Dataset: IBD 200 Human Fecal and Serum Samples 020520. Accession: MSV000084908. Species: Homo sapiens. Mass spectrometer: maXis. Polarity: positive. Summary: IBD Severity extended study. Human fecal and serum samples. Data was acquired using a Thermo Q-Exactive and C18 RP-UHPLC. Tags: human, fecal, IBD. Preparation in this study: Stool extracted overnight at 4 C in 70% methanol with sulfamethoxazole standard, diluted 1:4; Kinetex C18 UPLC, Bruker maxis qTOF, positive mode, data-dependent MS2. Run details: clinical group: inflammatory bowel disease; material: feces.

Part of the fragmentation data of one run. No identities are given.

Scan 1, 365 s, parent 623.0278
Peak m/z  I
89.0597  64
331.9545  82
351.9528  59
393.9666  146
413.9764  105
415.9706  113
455.9860  211
475.9928  187
477.9875  385
478.9902  54
540.0056  999
541.0050  107
558.0156  245
623.0313  942

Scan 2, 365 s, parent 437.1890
Peak m/z  I
112.0865  36
160.9197  38
201.1573  42
255.2087  78
303.1153  49
346.8718  38
383.3326  38
434.2361  42
437.1908  999

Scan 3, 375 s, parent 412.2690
Peak m/z  I
107.0823  49
135.1175  43
147.1131  61
163.1460  45
175.1444  48
195.1370  58
215.1762  75
229.1925  60
235.1658  44
275.2002  54
357.2756  999
358.2792  222
359.2857  104
395.2249  63

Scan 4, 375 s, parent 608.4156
Peak m/z  I
357.2768  999
358.2791  190
359.2811  53
403.7695  41
412.2668  57
421.2802  51
431.2464  47
449.2549  79
599.4122  42
608.4174  75

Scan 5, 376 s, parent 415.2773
Peak m/z  I
107.0837  102
119.0844  86
121.0990  66
131.0834  63
147.1105  75
215.1794  62
221.1507  80
229.1942  79
357.2755  227
358.2782  105
395.2237  74
397.3067  78
413.2340  229
415.2804  999

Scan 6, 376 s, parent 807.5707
Peak m/z  I
357.2758  44
415.2801  999
416.2841  263
417.2841  60
433.2902  183
434.2941  51

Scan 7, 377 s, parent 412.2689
Peak m/z  I
81.0706  75
119.0818  50
133.1015  53
135.1121  76
147.1132  84
163.1475  94
229.1890  69
241.1920  51
261.1822  53
357.2758  999
358.2794  229
397.3060  357
398.3063  62
409.1874  54

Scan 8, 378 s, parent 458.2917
Peak m/z  I
163.1490  58
357.2773  288
358.2737  81
367.2888  54
413.0707  61
415.2782  999
416.2802  159
419.2371  93
433.2876  169
438.2664  57
449.2491  93

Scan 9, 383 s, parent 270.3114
Peak m/z  I
102.1262  70
132.9270  59
151.9768  52
186.2191  540
187.2218  137
270.3146  999

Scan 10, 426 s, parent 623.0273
Peak m/z  I
331.9559  56
351.9576  51
393.9689  122
413.9736  68
415.9697  47
455.9840  77
457.9813  68
475.9926  139
477.9886  318
540.0045  852
541.0052  97
558.0163  248
559.0189  48
623.0302  999

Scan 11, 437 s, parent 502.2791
Peak m/z  I
397.2390  314
398.2487  55
415.2520  623
416.2540  194
433.2611  807
434.2620  204
451.2707  999
452.2738  314
453.2777  61

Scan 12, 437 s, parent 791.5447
Peak m/z  I
359.2962  80
415.2513  318
416.2488  61
433.2617  506
434.2576  83
451.2715  999
452.2742  331
453.2721  84
791.5491  986

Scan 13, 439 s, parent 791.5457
Peak m/z  I
359.2933  86
415.2492  319
416.2573  70
433.2600  413
434.2646  164
451.2713  999
452.2741  363
791.5530  920

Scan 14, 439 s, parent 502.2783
Peak m/z  I
397.2399  272
398.2419  61
415.2499  498
416.2505  139
433.2598  738
434.2640  214
451.2713  999
452.2740  340
453.2796  72
469.2871  41

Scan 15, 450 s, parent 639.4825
Peak m/z  I
226.9110  52
321.2112  65
339.2170  481
340.2281  173
357.2289  999
358.2334  169
375.2376  572
639.4847  319

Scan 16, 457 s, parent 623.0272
Peak m/z  I
331.9496  121
351.9599  87
353.9510  52
393.9689  152
413.9768  99
415.9754  115
455.9872  133
475.9914  234
477.9883  375
478.9975  66
540.0035  927
541.0090  95
558.0146  342
623.0312  999

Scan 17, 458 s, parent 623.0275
Peak m/z  I
289.9468  53
331.9526  55
351.9568  57
353.9505  58
393.9661  147
413.9770  123
415.9720  108
455.9887  131
475.9958  98
477.9863  325
540.0063  866
541.0074  152
558.0169  301
623.0323  999

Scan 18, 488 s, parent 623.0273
Peak m/z  I
331.9486  47
353.9623  76
391.9731  53
393.9703  156
413.9832  84
415.9729  49
455.9888  145
457.9839  76
475.9877  107
477.9885  304
540.0062  941
541.0096  192
558.0163  319
623.0319  999

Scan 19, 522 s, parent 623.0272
Peak m/z  I
125.9888  63
289.9397  45
351.9558  74
393.9684  182
395.9666  52
413.9824  74
415.9709  136
455.9893  147
475.9951  117
477.9906  350
540.0055  888
541.0104  100
558.0128  283
623.0328  999

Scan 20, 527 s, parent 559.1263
Peak m/z  I
80.9485  67
223.0613  45
311.1465  59
559.1314  999

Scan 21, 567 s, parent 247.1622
Peak m/z  I
83.0575  109
107.0571  83
124.0845  999
125.0899  64
148.0848  169
165.1106  73

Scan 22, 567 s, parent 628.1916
Peak m/z  I
73.0461  122
223.0601  639
225.0390  101
266.9941  105
281.0477  101
284.8068  81
285.0083  163
286.9998  79
299.0576  324
355.0682  999
356.0680  240
357.0594  94
359.0240  144
371.1016  84

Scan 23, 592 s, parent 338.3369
Peak m/z  I
67.0536  313
69.0688  763
81.0692  536
83.0842  999
93.0678  476
95.0840  739
97.0628  361
97.0990  756
100.0735  373
107.0840  554
109.0990  317
111.0777  395
121.0983  455
135.1142  499

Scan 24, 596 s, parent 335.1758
Peak m/z  I
69.0686  378
81.0681  506
83.0838  761
95.0838  530
97.0990  999
100.0734  486
111.0785  401
114.0890  425
121.0992  570
125.0933  392
135.1141  645
149.1299  549
303.3007  366
321.3127  482

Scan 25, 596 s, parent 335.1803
Peak m/z  I
69.0691  670
81.0691  663
83.0840  999
93.0677  570
95.0824  414
97.0623  583
97.0998  647
100.0734  510
107.0829  680
109.1002  449
111.0782  409
114.0887  372
121.0987  476
135.1148  617

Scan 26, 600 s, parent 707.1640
Peak m/z  I
184.8884  38
284.8089  30
342.0104  31
356.0653  34
357.0591  43
405.2572  37
551.3199  31
707.1658  999

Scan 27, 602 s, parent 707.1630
Peak m/z  I
223.0614  24
281.0476  13
285.0054  13
288.0093  13
299.0730  16
355.0687  29
356.0697  15
357.0641  23
359.0265  13
360.0248  13
361.0208  16
431.0823  17
607.3915  15
707.1694  999

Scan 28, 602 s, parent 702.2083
Peak m/z  I
223.0612  415
225.0519  165
281.0514  214
299.0577  167
355.0670  999
356.0708  225
357.0700  228
359.0278  433
360.0316  185
371.0992  380
372.1033  222
373.0898  189
429.0865  433
431.0864  155

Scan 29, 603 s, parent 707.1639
Peak m/z  I
90.9727  17
283.0411  18
301.0615  16
323.1411  18
355.0656  43
357.0645  27
373.0970  35
551.3285  16
707.1678  999

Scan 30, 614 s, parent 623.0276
Peak m/z  I
125.9897  57
331.9525  67
353.9587  60
393.9657  89
413.9776  110
415.9700  105
455.9848  149
457.9774  60
475.9896  151
477.9859  418
540.0048  909
541.0059  77
558.0161  184
623.0320  999

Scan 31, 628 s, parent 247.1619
Peak m/z  I
66.0334  66
83.0588  146
107.0566  65
118.9644  52
124.0846  999
125.0872  99
148.0840  206
165.1117  40

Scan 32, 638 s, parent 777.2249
Peak m/z  I
223.0610  275
281.0481  213
297.0769  186
299.0627  228
355.0682  999
356.0724  258
357.0633  224
359.0221  383
361.0189  182
371.1014  493
372.1014  222
373.0952  201
429.0847  200
445.1139  167

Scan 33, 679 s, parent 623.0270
Peak m/z  I
226.9476  79
331.9513  74
351.9586  104
393.9703  186
413.9723  155
415.9700  201
455.9877  205
475.9912  215
477.9864  354
540.0033  773
541.0057  113
558.0116  247
621.4376  81
623.0311  999

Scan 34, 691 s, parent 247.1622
Peak m/z  I
107.0584  109
124.0850  999
148.0839  202

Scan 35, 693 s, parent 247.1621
Peak m/z  I
83.0593  61
107.0569  146
124.0847  999
125.0882  50
148.0841  200

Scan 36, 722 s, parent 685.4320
Peak m/z  I
64.9768  43
80.9457  95
82.9424  55
90.9741  144
123.0390  60
132.9855  55
158.9622  82
183.0604  40
184.8870  35
216.9192  179
226.9497  194
330.8394  56
683.6339  38
685.4357  999

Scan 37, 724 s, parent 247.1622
Peak m/z  I
83.0588  41
107.0594  108
124.0842  999
125.0908  43
148.0842  148
165.1105  72

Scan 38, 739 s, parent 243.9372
Peak m/z  I
83.0602  73
107.0579  178
116.9699  50
124.0842  999
133.9703  63
148.0838  230
189.1099  51

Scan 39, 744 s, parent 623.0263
Peak m/z  I
90.9745  141
123.0375  146
132.9820  138
158.9641  189
216.9165  299
226.9480  346
455.9924  179
457.9888  276
476.0038  176
477.9856  163
540.0037  964
541.0051  168
558.0182  307
623.0294  999

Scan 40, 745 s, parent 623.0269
Peak m/z  I
80.9440  144
90.9743  241
200.9465  203
216.9183  278
269.9327  144
283.1124  122
331.9483  192
415.9693  144
475.9910  147
477.9886  367
538.8254  122
540.0038  986
558.0169  179
623.0360  999

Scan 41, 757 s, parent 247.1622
Peak m/z  I
83.0599  56
107.0582  197
124.0845  999
125.0869  102
148.0843  180

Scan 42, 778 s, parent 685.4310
Peak m/z  I
80.9470  52
158.9642  105
216.9185  167
218.9135  33
222.8813  36
226.9482  135
270.1371  43
295.1511  36
685.4343  999

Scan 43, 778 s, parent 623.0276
Peak m/z  I
80.9464  117
90.9734  119
158.9610  130
216.9240  250
226.9484  316
331.9509  159
353.9542  139
393.9694  129
413.9723  128
476.0044  166
477.9893  149
540.0050  663
541.0076  231
623.0300  999

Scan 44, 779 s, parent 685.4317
Peak m/z  I
90.9751  68
158.9607  35
216.9204  81
218.9216  23
226.9471  59
557.5184  19
683.3641  17
683.6408  17
685.4366  999

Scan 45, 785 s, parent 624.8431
Peak m/z  I
90.9749  43
158.9604  44
216.9206  58
226.9495  119
477.9873  45
540.0031  97
622.0280  999
623.0316  167

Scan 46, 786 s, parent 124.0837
Peak m/z  I
65.0369  51
77.0375  504
78.0350  70
79.0524  422
80.0490  190
92.0473  162
94.0645  100
95.0467  173
105.0411  62
106.0626  999
107.0696  551
120.0782  432
121.0845  679
122.0943  535

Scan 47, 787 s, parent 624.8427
Peak m/z  I
158.9642  55
216.9188  103
226.9501  128
540.0017  76
622.0287  999
623.0258  132

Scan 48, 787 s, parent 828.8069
Peak m/z  I
90.9757  122
158.9631  121
200.9464  98
216.9200  314
226.9492  999
352.8930  360
354.8888  119
362.9236  332
420.8826  361
422.8780  192
430.9108  72
488.8671  179
556.8593  121
608.8738  73

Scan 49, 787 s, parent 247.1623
Peak m/z  I
66.0331  47
83.0591  88
107.0581  122
124.0845  999
125.0877  61
148.0843  190
165.1098  51

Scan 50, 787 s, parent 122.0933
Peak m/z  I
66.0445  49
77.0370  372
78.0358  43
79.0529  387
80.0492  87
81.0695  46
91.0517  43
92.0473  104
95.0467  161
105.0423  217
106.0631  999
107.0702  410
120.0780  587
122.0935  583

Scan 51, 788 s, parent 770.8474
Peak m/z  I
158.9613  153
216.9176  45
226.9491  999
294.9365  92
362.9251  320
430.9122  251

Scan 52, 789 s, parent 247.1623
Peak m/z  I
83.0584  82
107.0581  113
124.0845  999
125.0869  60
148.0840  153

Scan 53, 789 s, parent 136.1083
Peak m/z  I
77.0359  111
79.0542  66
94.0717  47
95.0461  80
105.0445  55
106.0631  343
107.0683  75
120.0787  999
121.0859  904
122.0884  70
134.0940  106
136.1095  87

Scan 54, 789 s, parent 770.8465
Peak m/z  I
158.9601  64
226.9486  999
227.9562  52
294.9344  61
362.9228  353
430.9123  265
498.8967  61

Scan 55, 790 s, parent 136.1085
Peak m/z  I
64.9266  68
77.0369  134
79.0521  110
91.0435  47
92.0481  100
95.0462  85
105.0446  57
106.0626  274
118.0637  54
120.0789  689
121.0864  999
122.0894  179
134.0909  90
136.1060  110

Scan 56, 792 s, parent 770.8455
Peak m/z  I
90.9756  85
158.9638  140
216.9223  48
226.9493  999
294.9371  83
362.9232  386
430.9095  183
498.8961  85

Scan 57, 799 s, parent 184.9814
Peak m/z  I
55.9343  107
57.9341  141
59.9303  52
72.9353  79
84.9440  62
85.9379  58
97.9668  170
98.9598  134
100.9549  52
102.9522  54
116.9696  999
118.9650  420
126.9658  553
128.9611  122

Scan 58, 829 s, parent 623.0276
Peak m/z  I
331.9499  86
351.9579  55
353.9529  57
393.9673  161
395.9666  45
413.9757  100
415.9720  102
455.9863  129
475.9922  154
477.9883  331
540.0046  838
541.0028  95
558.0159  231
623.0315  999

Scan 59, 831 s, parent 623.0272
Peak m/z  I
331.9514  106
351.9595  83
393.9699  147
413.9716  87
415.9705  137
455.9863  126
457.9839  59
475.9875  174
477.9872  320
540.0063  922
541.0092  136
558.0146  275
559.0179  49
623.0325  999
